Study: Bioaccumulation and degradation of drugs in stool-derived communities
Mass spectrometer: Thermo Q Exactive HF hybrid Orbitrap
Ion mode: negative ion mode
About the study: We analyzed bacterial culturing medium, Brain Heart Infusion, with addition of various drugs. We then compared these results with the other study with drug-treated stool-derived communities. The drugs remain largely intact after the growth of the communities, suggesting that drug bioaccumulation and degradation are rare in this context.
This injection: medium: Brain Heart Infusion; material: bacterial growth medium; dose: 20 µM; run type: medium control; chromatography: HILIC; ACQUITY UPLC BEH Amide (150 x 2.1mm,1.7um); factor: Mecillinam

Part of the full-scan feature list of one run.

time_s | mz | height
162 | 457.231 | 1.5e5
162 | 526.215 | 9.2e5
162 | 458.226 | 2.5e5
162 | 484.242 | 1.1e6
162 | 226.039 | 8.6e5
162 | 753.380 | 7.6e5
162 | 186.038 | 5.3e5
162 | 331.162 | 5.2e5
162 | 210.991 | 4.2e5
162 | 317.135 | 4.0e5
162 | 396.054 | 3.2e5
162 | 389.204 | 2.8e5
162 | 206.067 | 2.7e5
162 | 201.099 | 2.5e5
162 | 216.051 | 2.0e5
162 | 258.979 | 1.9e5
162 | 134.894 | 1.6e5
162 | 300.084 | 1.4e5
163 | 170.990 | 1.2e6
163 | 309.109 | 1.1e6
163 | 256.130 | 1.1e6
163 | 628.311 | 9.7e5
163 | 72.008 | 9.4e5
163 | 171.077 | 8.2e5
163 | 267.099 | 7.8e5
163 | 298.114 | 7.6e5
163 | 476.152 | 7.4e5
163 | 259.091 | 6.8e5
163 | 140.966 | 5.3e5
163 | 119.047 | 3.7e5
163 | 61.279 | 3.0e5
163 | 61.278 | 2.7e5
163 | 663.300 | 2.7e5
163 | 244.046 | 2.7e5
163 | 313.152 | 2.1e5
163 | 380.146 | 2.1e5
163 | 185.006 | 2.0e5
163 | 260.114 | 2.0e5
163 | 204.051 | 2.0e5
163 | 233.155 | 1.9e5
163 | 359.108 | 1.6e5
163 | 271.057 | 1.5e5
163 | 206.049 | 1.3e5
163 | 295.094 | 1.3e6
163 | 182.057 | 8.0e5
163 | 266.078 | 3.2e5
163 | 294.110 | 2.8e5
163 | 275.125 | 2.7e5
163 | 115.087 | 2.2e5
163 | 372.105 | 2.1e5
163 | 238.003 | 1.9e5
163 | 542.162 | 1.9e5
163 | 92.006 | 1.5e5
164 | 613.267 | 1.5e6
164 | 369.043 | 1.5e6
164 | 288.120 | 8.7e5
164 | 379.173 | 5.9e5
164 | 607.214 | 5.6e5
164 | 569.294 | 3.9e5
164 | 366.131 | 3.8e5
164 | 263.107 | 3.4e5
164 | 459.210 | 3.0e5
164 | 229.155 | 2.0e5
164 | 557.222 | 1.8e5
164 | 334.108 | 1.5e5
164 | 489.203 | 1.1e6
164 | 811.422 | 1.0e6
164 | 163.024 | 7.3e5
164 | 385.137 | 7.0e5
164 | 456.210 | 4.3e5
164 | 866.390 | 3.6e5
164 | 660.312 | 3.3e5
164 | 330.094 | 3.0e5
164 | 448.242 | 2.8e5
164 | 470.189 | 2.5e5
164 | 383.167 | 2.2e5
164 | 420.199 | 1.8e5
164 | 470.225 | 1.8e5
164 | 217.083 | 1.7e5
164 | 180.066 | 1.6e5
164 | 543.279 | 1.2e6
164 | 371.121 | 7.2e5
164 | 422.178 | 4.8e5
164 | 241.131 | 4.2e5
164 | 336.121 | 3.9e5
164 | 478.191 | 3.7e5
164 | 188.056 | 3.1e5
164 | 514.252 | 2.9e5
164 | 410.106 | 2.2e5
164 | 323.121 | 2.0e5
164 | 261.073 | 1.7e5
164 | 355.163 | 1.6e5
164 | 295.006 | 1.6e5
164 | 235.046 | 1.4e5
165 | 413.070 | 1.2e6
165 | 308.125 | 8.1e5
165 | 317.098 | 5.3e5
165 | 160.061 | 3.3e5
165 | 296.102 | 3.0e5
165 | 476.215 | 2.5e5
165 | 213.088 | 2.3e5
165 | 625.332 | 2.0e5
165 | 352.064 | 2.0e5
165 | 314.136 | 2.0e5
165 | 422.070 | 1.6e5
165 | 351.141 | 1.6e5
165 | 526.252 | 1.4e5
165 | 210.088 | 1.2e6
165 | 560.258 | 5.1e5
165 | 357.251 | 4.7e5
165 | 374.118 | 3.5e5
165 | 359.194 | 3.1e5
165 | 361.173 | 2.8e5
165 | 216.099 | 2.7e5
165 | 261.099 | 2.6e5
165 | 541.263 | 2.6e5
165 | 566.751 | 2.4e5
165 | 184.108 | 1.6e5
166 | 209.066 | 1.1e6
166 | 685.319 | 9.8e5
166 | 341.109 | 5.1e5
166 | 324.120 | 2.8e5
166 | 455.102 | 2.6e5
166 | 657.322 | 2.2e5
166 | 632.205 | 2.0e5
166 | 404.105 | 1.5e5
166 | 746.357 | 5.8e5
166 | 506.273 | 3.6e5
166 | 716.348 | 2.7e5
166 | 420.236 | 2.2e5
166 | 355.235 | 2.2e5
166 | 325.017 | 1.7e5
166 | 555.351 | 1.3e5
167 | 210.991 | 1.5e6
167 | 284.137 | 1.1e6
167 | 224.023 | 8.7e5
167 | 166.034 | 4.8e5
167 | 430.194 | 4.4e5
167 | 251.079 | 4.2e5
167 | 270.121 | 4.2e5
167 | 444.210 | 3.6e5
167 | 385.257 | 2.9e5
167 | 307.115 | 2.3e5
167 | 224.077 | 2.3e5
167 | 473.153 | 1.9e5
167 | 366.215 | 1.8e5
167 | 216.110 | 1.7e5
167 | 146.938 | 1.5e5
167 | 173.104 | 1.3e5
167 | 357.105 | 1.3e5
167 | 428.215 | 5.7e5
167 | 320.173 | 5.4e5
167 | 572.115 | 4.2e5
167 | 691.236 | 3.8e5
167 | 500.237 | 3.7e5
167 | 444.174 | 2.7e5
167 | 421.245 | 2.2e5
167 | 645.311 | 2.2e5
167 | 452.179 | 2.2e5
167 | 168.981 | 1.8e5
167 | 517.214 | 1.4e6
167 | 201.088 | 1.4e6
167 | 229.083 | 1.2e6
167 | 504.148 | 1.0e6
167 | 387.189 | 9.0e5
167 | 431.179 | 5.4e5
167 | 338.184 | 4.9e5
167 | 263.071 | 4.3e5
167 | 407.168 | 3.8e5
167 | 278.088 | 1.7e5
167 | 339.087 | 1.5e5
167 | 75.525 | 1.4e5
168 | 87.008 | 7.8e5
168 | 188.104 | 5.1e5
168 | 513.232 | 4.0e5
168 | 369.043 | 3.1e5
168 | 216.051 | 3.0e5
168 | 353.183 | 2.7e5
168 | 264.109 | 2.2e5
168 | 474.221 | 2.1e5
168 | 525.197 | 1.8e5
168 | 571.274 | 1.7e5
168 | 379.136 | 1.4e5
168 | 292.167 | 1.4e6
168 | 373.173 | 1.3e6
168 | 499.253 | 1.3e6
168 | 253.131 | 1.1e6
168 | 392.114 | 1.0e6
168 | 290.136 | 9.8e5
168 | 304.152 | 8.5e5
168 | 72.008 | 7.2e5
168 | 429.199 | 5.2e5
168 | 180.981 | 4.7e5
168 | 182.996 | 4.0e5
168 | 287.136 | 3.8e5
168 | 447.210 | 3.7e5
168 | 549.088 | 3.7e5
168 | 180.077 | 2.9e5
168 | 105.031 | 2.8e5
168 | 303.083 | 2.4e5
168 | 546.243 | 1.9e5
168 | 808.306 | 1.7e5
168 | 432.211 | 1.3e5
169 | 403.149 | 9.8e5
169 | 546.735 | 6.8e5
169 | 389.168 | 6.2e5
169 | 246.109 | 5.9e5
169 | 238.987 | 4.2e5
169 | 295.094 | 3.5e5
169 | 262.057 | 2.9e5
169 | 445.194 | 2.8e5
169 | 335.146 | 2.0e5
169 | 195.992 | 8.5e5
169 | 297.086 | 6.5e5
169 | 604.248 | 6.2e5
169 | 586.285 | 5.9e5
169 | 383.114 | 5.6e5
169 | 88.987 | 5.0e5
169 | 95.024 | 4.8e5
169 | 658.306 | 3.2e5
169 | 365.157 | 3.2e5
169 | 399.054 | 3.1e5
169 | 357.226 | 2.3e5
169 | 529.263 | 2.3e5
169 | 127.050 | 1.3e5
169 | 280.104 | 1.3e6
169 | 220.082 | 1.2e6
169 | 138.984 | 1.2e6
169 | 147.042 | 1.2e6
169 | 87.008 | 1.1e6
169 | 374.169 | 8.2e5
169 | 183.970 | 8.0e5
169 | 293.099 | 6.9e5
169 | 146.542 | 6.8e5
169 | 279.018 | 6.2e5
169 | 629.309 | 6.1e5
169 | 201.981 | 5.4e5
169 | 191.033 | 5.2e5
169 | 253.014 | 4.9e5
169 | 85.028 | 4.8e5
169 | 676.307 | 4.7e5
169 | 502.216 | 4.7e5
169 | 315.081 | 4.6e5
169 | 345.050 | 3.7e5
169 | 393.994 | 3.3e5
169 | 419.131 | 2.8e5
169 | 261.073 | 2.1e5
169 | 433.242 | 1.7e5
169 | 368.194 | 1.7e5
169 | 90.987 | 1.3e5
170 | 417.163 | 8.8e5
170 | 193.035 | 7.1e5
170 | 191.006 | 6.7e5
170 | 145.551 | 6.0e5
170 | 191.036 | 4.5e5
170 | 443.080 | 4.2e5
170 | 289.067 | 4.0e5
170 | 132.042 | 3.5e5
170 | 94.994 | 3.2e5
170 | 278.125 | 3.1e5
170 | 98.024 | 2.6e5
170 | 260.039 | 2.5e5
170 | 175.024 | 1.6e5
170 | 199.072 | 1.6e5
170 | 174.088 | 1.2e6
170 | 456.210 | 6.7e5
170 | 131.082 | 6.4e5
170 | 361.102 | 5.6e5
170 | 602.195 | 4.2e5
170 | 324.168 | 4.2e5
170 | 345.142 | 4.1e5
170 | 337.125 | 2.7e5
170 | 459.137 | 2.4e5
170 | 416.179 | 1.6e5
170 | 358.126 | 1.5e5
171 | 318.131 | 1.5e6
171 | 393.153 | 9.6e5
171 | 202.083 | 7.0e5
171 | 308.099 | 5.8e5
171 | 343.210 | 5.6e5
171 | 574.214 | 3.9e5
171 | 190.035 | 2.0e5
171 | 267.072 | 1.5e5
171 | 171.006 | 9.0e5
171 | 170.976 | 5.3e5
171 | 329.220 | 3.8e5
171 | 215.033 | 3.3e5
171 | 343.235 | 2.6e5
172 | 210.991 | 1.2e6
172 | 523.325 | 1.1e6
172 | 315.204 | 9.1e5
172 | 511.098 | 6.8e5
172 | 276.120 | 5.7e5
172 | 701.274 | 5.2e5
172 | 559.199 | 4.8e5
172 | 293.049 | 3.8e5
172 | 385.173 | 3.8e5
172 | 235.076 | 3.7e5
172 | 499.180 | 2.8e5
172 | 537.167 | 2.5e5
172 | 367.136 | 1.9e5
172 | 622.221 | 1.7e5
172 | 116.920 | 1.5e5
172 | 561.215 | 1.5e5
172 | 341.109 | 1.4e6
172 | 377.086 | 1.2e6
172 | 545.184 | 1.2e6
172 | 547.227 | 1.1e6
172 | 431.104 | 1.1e6
172 | 459.045 | 7.0e5
172 | 250.093 | 5.8e5
172 | 96.778 | 4.6e5
172 | 96.780 | 4.0e5
172 | 473.163 | 3.9e5
172 | 601.211 | 3.4e5
172 | 358.173 | 2.9e5
172 | 533.137 | 2.4e5
172 | 475.131 | 2.4e5
172 | 166.062 | 2.1e5
172 | 600.299 | 2.0e5
172 | 589.682 | 2.0e5
172 | 401.215 | 1.9e5
172 | 592.210 | 1.8e5
172 | 446.152 | 1.7e5
172 | 319.134 | 1.7e5
172 | 218.030 | 1.6e5
172 | 521.173 | 1.5e5
172 | 618.237 | 1.5e5
172 | 441.034 | 1.5e5
172 | 589.210 | 1.3e6
172 | 558.216 | 9.3e5
172 | 354.178 | 7.6e5
172 | 228.064 | 6.9e5
172 | 722.301 | 6.4e5
172 | 598.285 | 4.5e5
172 | 415.231 | 4.3e5
172 | 414.200 | 3.9e5
172 | 373.192 | 3.8e5
172 | 379.082 | 3.2e5
172 | 401.168 | 2.7e5
172 | 173.925 | 2.6e5
172 | 168.042 | 2.4e5
172 | 416.251 | 2.4e5
172 | 311.038 | 2.2e5
172 | 320.146 | 2.1e5
172 | 557.258 | 2.0e5
172 | 532.189 | 1.4e5
173 | 403.184 | 1.5e6
173 | 433.194 | 1.0e6
173 | 419.179 | 5.7e5
173 | 304.115 | 5.5e5
173 | 518.173 | 5.0e5
173 | 276.139 | 3.7e5
173 | 587.268 | 3.4e5
173 | 373.221 | 3.0e5
173 | 396.189 | 2.5e5
173 | 745.301 | 2.4e5
173 | 382.174 | 2.0e5
173 | 412.257 | 1.7e5
173 | 422.178 | 1.7e5
173 | 418.166 | 1.7e5
173 | 323.029 | 9.3e5
173 | 178.072 | 6.2e5
173 | 544.226 | 4.5e5
173 | 329.147 | 4.2e5
173 | 543.690 | 3.6e5
173 | 460.205 | 3.6e5
173 | 447.173 | 2.5e5
173 | 343.162 | 2.4e5
173 | 395.131 | 2.1e5
173 | 487.216 | 2.0e5
173 | 375.152 | 1.9e5
173 | 348.141 | 1.8e5
173 | 273.120 | 1.8e5
173 | 400.231 | 1.6e5
174 | 161.056 | 1.2e6
174 | 473.091 | 8.1e5
174 | 246.109 | 7.6e5
174 | 253.131 | 6.9e5
174 | 677.338 | 4.5e5
174 | 405.071 | 3.3e5
174 | 206.067 | 2.9e5
174 | 547.289 | 2.2e5
174 | 420.236 | 2.1e5
174 | 453.211 | 1.6e5
174 | 320.062 | 1.6e5
174 | 115.003 | 9.7e5
174 | 537.063 | 6.0e5
174 | 114.019 | 5.4e5
174 | 185.056 | 4.1e5
174 | 133.027 | 3.8e5
174 | 371.157 | 2.9e5
174 | 236.023 | 2.8e5
174 | 166.965 | 2.2e5
174 | 71.013 | 1.9e5
174 | 362.022 | 1.7e5
174 | 274.033 | 1.4e5
174 | 113.024 | 1.4e5
175 | 202.083 | 7.2e5
175 | 191.011 | 6.3e5
